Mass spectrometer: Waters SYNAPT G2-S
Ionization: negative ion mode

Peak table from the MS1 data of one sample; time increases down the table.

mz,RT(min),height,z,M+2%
443.143,3.87,3.4e2,-,-
513.185,3.87,3.0e2,-,-
475.829,3.87,2.7e2,-,-
114.989,3.87,2.4e2,-,-
114.934,3.87,2.4e2,-,-
467.146,3.93,6.3e2,-,-
229.142,3.93,6.0e2,-,-
353.085,3.93,5.0e2,-,-
315.139,3.93,3.4e2,-,-
210.948,3.93,2.1e2,-,-
407.839,3.93,2.0e2,-,-
514.883,3.93,1.8e2,-,-
385.871,3.93,1.5e2,-,-
549.110,4.01,8.1e2,-,-
389.212,4.01,3.8e2,-,-
146.938,4.01,3.4e2,-,-
269.140,4.01,2.7e2,-,-
253.143,4.01,2.7e2,-,-
322.131,4.07,3.5e2,-,-
520.899,4.07,3.0e2,-,-
322.907,4.07,2.8e2,-,-
121.029,4.15,8.2e2,-,-
528.111,4.15,7.0e2,-,-
539.242,4.21,7.2e2,-,-
419.188,4.21,5.6e2,-,-
417.136,4.28,5.9e2,-,-
257.139,4.28,2.4e2,-,-
207.930,4.34,5.1e2,-,-
313.162,4.34,4.4e2,-,-
495.176,4.34,4.4e2,-,-
352.848,4.34,3.8e2,-,-
457.199,4.34,3.0e2,-,-
478.169,4.40,4.5e2,-,-
588.887,4.40,2.4e2,-,-
291.880,4.40,2.3e2,-,-
254.911,4.40,2.0e2,-,-
475.152,4.48,5.5e2,-,-
225.111,4.48,4.6e2,-,-
339.139,4.54,4.3e2,-,-
149.907,4.54,3.5e2,-,-
102.971,4.54,2.4e2,-,-
238.929,4.54,2.1e2,-,-
206.972,4.54,1.9e2,-,-
277.162,4.62,6.1e2,-,-
513.186,4.62,4.5e2,-,-
102.949,4.62,2.1e2,-,-
285.131,4.62,1.6e2,-,-
441.135,4.62,1.5e2,-,-
289.883,4.67,8.2e2,-,-
520.902,4.75,3.8e2,-,-
240.899,4.75,3.0e2,-,-
541.256,4.75,2.6e2,-,-
304.910,4.81,5.9e2,-,-
310.927,4.81,5.9e2,-,-
339.861,4.81,5.8e2,-,-
491.143,4.81,3.9e2,-,-
329.868,4.81,3.4e2,-,-
164.926,4.81,2.9e2,-,-
114.934,4.81,2.6e2,-,-
146.932,4.81,2.4e2,-,-
415.191,4.81,2.2e2,-,-
385.108,4.81,2.1e2,-,-
211.907,4.81,2.1e2,-,-
307.888,4.81,2.1e2,-,-
601.811,4.81,1.4e2,-,-
378.913,4.87,6.0e2,-,-
269.174,4.87,5.2e2,-,-
317.877,4.87,3.7e2,-,-
150.915,4.87,3.4e2,-,-
528.110,4.87,3.1e2,-,-
274.882,4.87,3.0e2,-,-
451.150,4.95,5.5e2,-,-
297.897,4.95,3.7e2,-,-
446.899,4.95,3.2e2,-,-
145.060,4.95,2.3e2,-,-
178.948,4.95,1.5e2,-,-
475.209,5.00,6.0e2,-,-
254.916,5.00,4.2e2,-,-
167.917,5.00,3.4e2,-,-
443.859,5.00,2.7e2,-,-
276.125,5.00,1.8e2,-,-
527.813,5.00,1.5e2,-,-
185.117,5.08,7.3e2,-,-
193.034,5.08,6.8e2,-,-
397.854,5.08,5.6e2,-,-
411.122,5.08,5.5e2,-,-
271.872,5.08,4.2e2,-,-
453.173,5.08,2.5e2,-,-
473.094,5.08,1.9e2,-,-
604.860,5.08,1.8e2,-,-
427.850,5.08,1.8e2,-,-
333.090,5.14,7.5e2,-,-
149.060,5.14,5.6e2,-,-
143.935,5.14,4.0e2,-,-
225.111,5.14,2.3e2,-,-
197.117,5.14,1.6e2,-,-
475.828,5.22,3.5e2,-,-
397.144,5.22,2.5e2,-,-
180.911,5.22,2.0e2,-,-
192.928,5.22,1.7e2,-,-
